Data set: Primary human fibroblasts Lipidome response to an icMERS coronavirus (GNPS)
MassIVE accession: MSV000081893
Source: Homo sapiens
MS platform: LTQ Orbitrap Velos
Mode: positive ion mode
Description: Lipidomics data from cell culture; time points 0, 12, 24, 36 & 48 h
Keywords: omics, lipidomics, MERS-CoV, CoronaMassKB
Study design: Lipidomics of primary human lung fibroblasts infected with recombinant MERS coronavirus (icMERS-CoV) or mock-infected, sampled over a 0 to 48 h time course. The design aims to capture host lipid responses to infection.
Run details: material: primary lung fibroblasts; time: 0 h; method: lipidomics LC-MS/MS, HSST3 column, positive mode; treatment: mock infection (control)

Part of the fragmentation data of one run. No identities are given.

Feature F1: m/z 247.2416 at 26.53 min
ions = [
    (81.099,12),
    (95.080,20),
    (107.140,9),
    (121.077,38),
    (123.064,17),
    (124.125,4),
    (125.139,2),
    (135.099,94),
    (137.066,19),
    (149.071,92),
    (149.891,3),
    (151.159,38),
    (163.150,100),
    (164.020,3),
    (165.136,33),
    (177.158,83),
    (179.217,6),
    (191.126,58),
    (191.930,3),
    (205.205,28),
    (219.191,14),
    (229.191,23),
    (230.115,4),
    (247.245,74)
]

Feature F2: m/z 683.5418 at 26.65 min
ions = [
    (175.015,4),
    (181.025,26),
    (227.046,5),
    (231.077,3),
    (259.108,9),
    (283.108,14),
    (313.119,33),
    (353.153,4),
    (353.266,2),
    (369.181,100),
    (397.209,2),
    (487.126,4),
    (543.188,38),
    (571.220,30),
    (573.409,2),
    (582.244,2),
    (599.250,29),
    (627.282,51),
    (651.534,2),
    (655.313,8)
]

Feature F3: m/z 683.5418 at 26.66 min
ions = [
    (283.269,3),
    (341.033,7),
    (355.089,10),
    (369.305,7),
    (427.317,2),
    (429.128,56),
    (571.327,6),
    (599.380,2),
    (607.660,3),
    (625.579,3),
    (627.380,100),
    (628.377,21),
    (647.569,12),
    (651.720,3),
    (655.474,3),
    (665.701,7),
    (666.528,4)
]

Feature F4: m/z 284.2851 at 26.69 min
ions = [
    (157.187,2),
    (171.158,2),
    (248.300,53),
    (249.284,24),
    (266.314,100),
    (267.297,44)
]

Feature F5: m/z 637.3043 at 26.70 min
ions = [
    (337.022,6),
    (393.085,15),
    (469.115,4),
    (525.178,37),
    (581.240,100),
    (637.302,14)
]

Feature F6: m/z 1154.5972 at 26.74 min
ions = [
    (309.312,10),
    (513.534,12),
    (636.397,10),
    (739.823,11),
    (747.834,17),
    (755.891,34),
    (772.672,14),
    (800.480,13),
    (802.779,15),
    (828.823,39),
    (845.880,6),
    (863.904,27),
    (866.739,13),
    (872.913,10),
    (874.151,9),
    (875.829,6),
    (876.738,16),
    (898.710,61),
    (904.814,12),
    (964.634,11),
    (983.698,18),
    (1006.222,7),
    (1015.824,7),
    (1065.895,19),
    (1067.846,88),
    (1068.484,7),
    (1090.809,19),
    (1105.905,24),
    (1107.889,14),
    (1117.414,23),
    (1118.926,11),
    (1120.052,25),
    (1124.753,43),
    (1136.783,7),
    (1137.833,100),
    (1152.412,8)
]

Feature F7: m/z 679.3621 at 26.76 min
ions = [
    (184.107,75),
    (185.142,5),
    (398.979,7),
    (401.318,6),
    (423.314,9),
    (465.094,7),
    (487.334,5),
    (491.592,6),
    (505.557,10),
    (519.451,7),
    (549.457,8),
    (559.554,6),
    (566.800,10),
    (567.570,7),
    (590.633,5),
    (591.480,6),
    (592.491,8),
    (601.696,5),
    (604.562,8),
    (605.663,7),
    (616.736,5),
    (619.774,5),
    (620.640,5),
    (621.568,35),
    (623.618,13),
    (633.643,8),
    (635.438,7),
    (641.250,6),
    (643.674,5),
    (644.591,7),
    (647.595,24),
    (660.584,31),
    (661.583,100),
    (662.650,70),
    (663.592,5),
    (670.078,6)
]

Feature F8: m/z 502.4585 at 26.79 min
ions = [
    (140.097,5),
    (251.291,4),
    (363.365,45),
    (364.314,2),
    (389.392,9),
    (390.389,100),
    (391.136,7),
    (467.340,2),
    (484.450,12),
    (485.381,20)
]

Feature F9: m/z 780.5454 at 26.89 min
ions = [
    (171.068,32),
    (227.163,100),
    (431.350,5),
    (487.513,4),
    (531.459,2),
    (721.626,5),
    (762.319,4),
    (763.558,77)
]

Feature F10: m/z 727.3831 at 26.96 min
ions = [
    (102.128,13),
    (146.981,8),
    (184.073,57),
    (309.276,8),
    (309.683,4),
    (369.182,34),
    (468.016,4),
    (471.651,4),
    (543.400,20),
    (544.402,10),
    (557.203,16),
    (593.252,4),
    (604.959,4),
    (606.546,6),
    (613.266,100),
    (631.721,3),
    (669.328,92)
]

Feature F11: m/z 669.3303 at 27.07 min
ions = [
    (147.116,3),
    (181.025,47),
    (189.030,3),
    (227.046,5),
    (245.093,12),
    (257.056,2),
    (283.108,10),
    (297.124,2),
    (301.155,15),
    (313.119,28),
    (369.181,100),
    (383.197,2),
    (501.142,8),
    (557.204,38),
    (613.266,43),
    (669.327,6)
]

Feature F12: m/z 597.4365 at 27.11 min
ions = [
    (523.529,4),
    (537.472,5),
    (538.779,2),
    (539.596,5),
    (541.299,3),
    (553.446,3),
    (555.940,2),
    (561.578,2),
    (565.510,2),
    (579.502,20),
    (580.491,100),
    (581.293,2)
]

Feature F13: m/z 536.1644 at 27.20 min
ions = [
    (147.065,3),
    (149.044,53),
    (167.055,16),
    (221.083,11),
    (223.063,10),
    (225.042,4),
    (239.094,6),
    (281.050,61),
    (299.061,100),
    (326.965,5),
    (341.017,9),
    (344.975,24),
    (355.068,3),
    (359.027,15),
    (415.035,40)
]

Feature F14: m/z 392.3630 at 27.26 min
ions = [
    (109.124,3),
    (114.146,3),
    (148.995,25),
    (149.950,8),
    (164.128,2),
    (167.087,4),
    (182.168,2),
    (236.263,4),
    (251.045,7),
    (252.183,8),
    (261.226,7),
    (262.199,11),
    (265.311,4),
    (279.092,14),
    (280.153,32),
    (308.220,14),
    (329.234,2),
    (331.201,3),
    (333.330,6),
    (334.311,7),
    (335.260,3),
    (336.355,8),
    (337.242,3),
    (346.402,4),
    (356.363,3),
    (357.365,5),
    (374.303,100),
    (375.242,30)
]

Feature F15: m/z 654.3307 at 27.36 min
ions = [
    (310.349,3),
    (385.333,2),
    (397.342,2),
    (398.321,5),
    (466.992,2),
    (542.539,6),
    (569.522,3),
    (580.528,3),
    (581.557,4),
    (591.554,2),
    (594.556,2),
    (596.693,4),
    (598.418,3),
    (619.681,3),
    (622.644,3),
    (627.676,2),
    (635.898,5),
    (636.710,13),
    (637.496,100)
]

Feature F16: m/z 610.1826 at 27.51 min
ions = [
    (149.044,23),
    (167.055,7),
    (221.084,32),
    (225.042,4),
    (239.094,20),
    (266.998,6),
    (281.050,16),
    (285.009,42),
    (299.061,28),
    (310.281,2),
    (344.975,7),
    (355.069,100),
    (373.081,2),
    (400.984,14),
    (415.036,9),
    (418.994,9)
]

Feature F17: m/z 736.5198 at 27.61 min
ions = [
    (171.044,37),
    (199.185,2),
    (227.177,92),
    (228.187,2),
    (431.363,3),
    (551.619,3),
    (654.515,3),
    (719.503,100),
    (720.606,2)
]

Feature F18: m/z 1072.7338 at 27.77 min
ions = [
    (227.130,70),
    (283.256,5),
    (284.322,4),
    (305.143,4),
    (331.280,7),
    (337.385,11),
    (359.284,8),
    (381.454,5),
    (399.289,4),
    (459.441,6),
    (463.437,4),
    (475.461,5),
    (485.483,3),
    (503.520,9),
    (525.379,4),
    (531.454,4),
    (547.371,5),
    (557.457,4),
    (697.660,4),
    (739.545,4),
    (790.328,4),
    (801.682,5),
    (857.769,8),
    (929.832,6),
    (951.651,4),
    (961.794,4),
    (966.432,4),
    (986.162,4),
    (986.768,4),
    (996.521,4),
    (999.887,5),
    (1018.722,4),
    (1023.969,9),
    (1028.877,6),
    (1055.650,100),
    (1056.344,6)
]

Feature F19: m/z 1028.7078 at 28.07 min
ions = [
    (227.150,100),
    (255.311,2),
    (271.214,3),
    (283.275,3),
    (331.248,8),
    (337.374,12),
    (349.276,2),
    (359.270,3),
    (375.335,4),
    (443.373,2),
    (459.475,3),
    (487.459,2),
    (503.427,3),
    (591.508,4),
    (641.489,3),
    (681.575,2),
    (734.586,2),
    (785.715,3),
    (832.791,2),
    (908.421,3),
    (970.771,2),
    (979.647,3),
    (993.074,2),
    (993.781,3),
    (1010.576,5),
    (1011.784,79)
]

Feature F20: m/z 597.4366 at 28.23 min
ions = [
    (219.255,31),
    (263.202,5),
    (283.331,14),
    (284.351,17),
    (295.259,4),
    (341.370,4),
    (367.316,3),
    (393.478,4),
    (399.487,4),
    (407.366,5),
    (411.419,7),
    (423.391,3),
    (447.451,6),
    (467.342,4),
    (468.946,4),
    (471.329,4),
    (495.523,4),
    (513.406,5),
    (519.677,4),
    (521.467,8),
    (523.608,6),
    (534.415,3),
    (536.477,4),
    (537.546,14),
    (538.753,6),
    (539.531,10),
    (541.545,19),
    (551.357,9),
    (553.573,4),
    (561.443,4),
    (565.374,12),
    (571.588,7),
    (572.783,21),
    (573.569,4),
    (579.486,100),
    (580.574,82)
]

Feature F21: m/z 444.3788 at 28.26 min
ions = [
    (187.155,3),
    (239.297,2),
    (251.276,2),
    (265.310,2),
    (274.022,3),
    (278.320,2),
    (279.306,4),
    (285.266,4),
    (286.322,3),
    (307.302,3),
    (318.326,10),
    (340.928,2),
    (345.409,16),
    (346.263,3),
    (356.343,3),
    (359.129,9),
    (363.418,4),
    (370.333,4),
    (381.243,8),
    (384.339,11),
    (385.305,8),
    (386.476,6),
    (387.145,3),
    (388.465,14),
    (389.458,4),
    (399.239,6),
    (400.114,2),
    (408.414,6),
    (409.445,11),
    (412.347,5),
    (415.471,3),
    (416.429,4),
    (426.362,97),
    (427.362,100),
    (428.192,3),
    (435.938,18)
]

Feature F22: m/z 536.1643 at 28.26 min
ions = [
    (147.065,3),
    (149.044,50),
    (167.055,15),
    (221.083,10),
    (223.063,10),
    (225.042,3),
    (239.094,7),
    (281.050,59),
    (299.061,100),
    (326.965,5),
    (341.017,8),
    (344.975,20),
    (355.069,3),
    (359.027,16),
    (415.035,47),
    (503.105,3)
]

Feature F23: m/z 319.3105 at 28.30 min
ions = [
    (95.118,1),
    (135.065,1),
    (137.146,1),
    (147.138,1),
    (149.086,1),
    (151.168,2),
    (161.191,1),
    (163.144,2),
    (165.137,1),
    (175.139,2),
    (177.170,1),
    (179.161,3),
    (189.220,2),
    (191.180,1),
    (205.186,1),
    (207.130,2),
    (209.076,1),
    (217.228,2),
    (219.223,1),
    (221.228,1),
    (231.156,1),
    (235.224,1),
    (245.115,3),
    (247.285,1),
    (249.183,1),
    (259.230,1),
    (261.235,1),
    (263.238,1),
    (273.227,10),
    (274.109,1),
    (283.351,1),
    (291.314,1),
    (301.318,20),
    (302.081,1),
    (319.311,100)
]

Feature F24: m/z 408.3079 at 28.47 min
ions = [
    (220.214,18),
    (221.210,80),
    (222.193,23),
    (248.226,7),
    (249.195,28),
    (250.231,100),
    (251.054,4),
    (266.216,65),
    (267.110,9),
    (294.292,6),
    (295.291,3),
    (334.365,10),
    (348.356,4),
    (349.411,3),
    (362.377,72),
    (363.380,11),
    (372.418,4),
    (376.463,2),
    (379.447,4),
    (389.469,10),
    (390.439,29),
    (391.325,8),
    (406.379,35)
]

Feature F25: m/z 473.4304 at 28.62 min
ions = [
    (123.089,6),
    (165.188,5),
    (209.241,4),
    (235.251,4),
    (239.147,6),
    (244.290,5),
    (249.282,8),
    (287.255,4),
    (299.159,6),
    (307.384,8),
    (309.292,4),
    (315.287,4),
    (325.401,5),
    (341.210,9),
    (342.001,5),
    (347.297,9),
    (361.374,5),
    (371.381,4),
    (385.448,5),
    (389.421,8),
    (399.429,6),
    (413.250,13),
    (414.425,7),
    (415.414,19),
    (417.293,95),
    (418.307,11),
    (427.525,12),
    (429.488,10),
    (430.506,8),
    (437.451,6),
    (438.386,8),
    (441.454,4),
    (445.514,7),
    (455.418,100),
    (456.383,56),
    (464.891,7)
]

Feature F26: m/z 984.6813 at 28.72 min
ions = [
    (199.134,16),
    (227.192,100),
    (228.054,6),
    (243.291,3),
    (255.317,3),
    (271.289,3),
    (283.331,2),
    (331.250,6),
    (359.387,5),
    (393.341,2),
    (443.458,2),
    (459.419,5),
    (469.389,3),
    (487.468,4),
    (503.507,4),
    (531.433,3),
    (619.585,4),
    (741.555,4),
    (769.555,3),
    (785.671,2),
    (875.845,2),
    (902.652,2),
    (926.737,3),
    (966.688,10),
    (967.763,47),
    (968.556,3)
]

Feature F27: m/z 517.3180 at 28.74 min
ions = [
    (255.250,5),
    (269.220,5),
    (279.245,3),
    (281.158,4),
    (313.305,3),
    (325.242,3),
    (328.281,3),
    (356.429,8),
    (361.279,6),
    (377.255,19),
    (379.394,3),
    (391.339,16),
    (400.438,4),
    (403.479,3),
    (415.401,3),
    (417.481,6),
    (427.139,4),
    (432.302,5),
    (441.429,3),
    (443.419,11),
    (445.486,5),
    (457.250,22),
    (459.418,13),
    (461.401,21),
    (465.450,3),
    (471.460,9),
    (473.464,6),
    (475.498,4),
    (481.428,8),
    (482.336,6),
    (485.419,8),
    (498.608,11),
    (499.465,100),
    (500.451,19),
    (508.259,7),
    (508.998,16)
]

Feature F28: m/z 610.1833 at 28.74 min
ions = [
    (149.044,15),
    (167.055,5),
    (221.083,24),
    (225.042,2),
    (239.094,16),
    (266.998,3),
    (281.050,12),
    (285.009,26),
    (299.061,21),
    (309.278,3),
    (344.975,4),
    (355.069,100),
    (400.983,11),
    (415.035,10),
    (418.994,7),
    (489.054,2)
]

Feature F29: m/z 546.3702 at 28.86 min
ions = [
    (199.194,4),
    (227.144,3),
    (255.922,2),
    (313.347,2),
    (327.371,2),
    (406.461,3),
    (417.263,3),
    (458.718,2),
    (459.425,10),
    (461.455,2),
    (469.413,3),
    (483.514,4),
    (485.363,3),
    (486.500,2),
    (487.458,25),
    (488.506,6),
    (489.354,2),
    (501.548,3),
    (510.614,4),
    (511.491,5),
    (514.516,4),
    (527.587,11),
    (528.511,39),
    (529.506,100),
    (530.463,3),
    (538.113,4)
]

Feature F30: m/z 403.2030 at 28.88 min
ions = [
    (291.127,4),
    (329.265,4),
    (347.167,100),
    (384.364,3),
    (385.326,11),
    (386.274,2)
]

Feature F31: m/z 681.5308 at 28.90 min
ions = [
    (102.067,12),
    (102.127,10),
    (106.894,4),
    (113.058,4),
    (117.090,7),
    (123.042,4),
    (131.069,3),
    (133.086,55),
    (149.010,3),
    (177.111,17),
    (181.082,4),
    (183.163,3),
    (184.073,30),
    (185.077,10),
    (196.848,3),
    (200.076,3),
    (279.717,4),
    (310.288,4),
    (375.251,4),
    (376.259,23),
    (412.853,4),
    (418.698,3),
    (426.308,6),
    (510.368,100),
    (556.116,3),
    (594.425,92),
    (649.430,4)
]

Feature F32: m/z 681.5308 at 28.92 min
ions = [
    (377.868,2),
    (546.772,5),
    (594.504,100),
    (621.573,3),
    (623.480,2),
    (663.481,7),
    (664.574,3),
    (673.034,25),
    (673.675,11)
]

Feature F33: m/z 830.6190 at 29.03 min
ions = [
    (133.085,11),
    (184.073,2),
    (311.293,100)
]

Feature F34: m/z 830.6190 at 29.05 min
ions = [
    (311.357,56),
    (355.412,2),
    (443.478,5),
    (771.729,2),
    (812.883,6),
    (813.752,100),
    (814.421,3)
]

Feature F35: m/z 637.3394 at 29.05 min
ions = [
    (133.086,4),
    (165.031,21),
    (229.098,3),
    (239.082,3),
    (241.061,9),
    (297.124,15),
    (337.023,3),
    (353.186,100),
    (393.085,6),
    (469.156,2),
    (525.155,7),
    (525.222,23),
    (581.203,9),
    (581.283,72),
    (637.341,59)
]

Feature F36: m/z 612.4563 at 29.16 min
ions = [
    (97.101,4),
    (117.091,5),
    (133.085,52),
    (149.044,14),
    (151.041,4),
    (167.055,5),
    (177.111,18),
    (221.083,21),
    (222.084,6),
    (223.080,10),
    (239.094,14),
    (240.095,3),
    (241.090,6),
    (281.050,9),
    (282.052,3),
    (283.047,6),
    (285.009,12),
    (286.009,4),
    (287.006,8),
    (299.061,15),
    (300.061,7),
    (301.058,11),
    (309.278,4),
    (313.309,3),
    (355.069,63),
    (356.069,38),
    (357.066,100),
    (371.226,3),
    (400.982,4),
    (402.982,9),
    (415.035,3),
    (416.036,3),
    (417.033,15),
    (420.992,8),
    (491.054,5),
    (595.474,3)
]

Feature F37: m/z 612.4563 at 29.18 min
ions = [
    (355.122,15),
    (356.131,11),
    (357.145,29),
    (358.095,4),
    (371.283,3),
    (579.138,3),
    (594.640,6),
    (595.565,100),
    (596.536,3)
]

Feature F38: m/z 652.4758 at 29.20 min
ions = [
    (171.137,99),
    (184.073,3),
    (199.169,23),
    (227.200,100),
    (309.278,7),
    (376.260,3),
    (510.368,9),
    (594.425,3)
]

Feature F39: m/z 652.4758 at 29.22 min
ions = [
    (171.069,32),
    (199.191,10),
    (227.173,70),
    (303.268,2),
    (309.263,5),
    (311.145,4),
    (353.162,3),
    (367.281,5),
    (385.377,3),
    (391.191,3),
    (447.282,4),
    (541.375,2),
    (567.031,2),
    (592.513,3),
    (594.525,58),
    (595.482,2),
    (597.331,100),
    (621.441,8),
    (634.511,14),
    (635.490,22)
]

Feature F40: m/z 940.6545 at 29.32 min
ions = [
    (199.122,44),
    (227.139,100),
    (255.243,2),
    (271.249,3),
    (287.253,2),
    (331.300,4),
    (359.322,5),
    (459.303,6),
    (487.302,4),
    (531.554,4),
    (566.255,9),
    (567.308,2),
    (725.591,2),
    (853.771,2),
    (855.675,2),
    (856.705,5),
    (905.876,2),
    (922.550,6),
    (923.716,41)
]
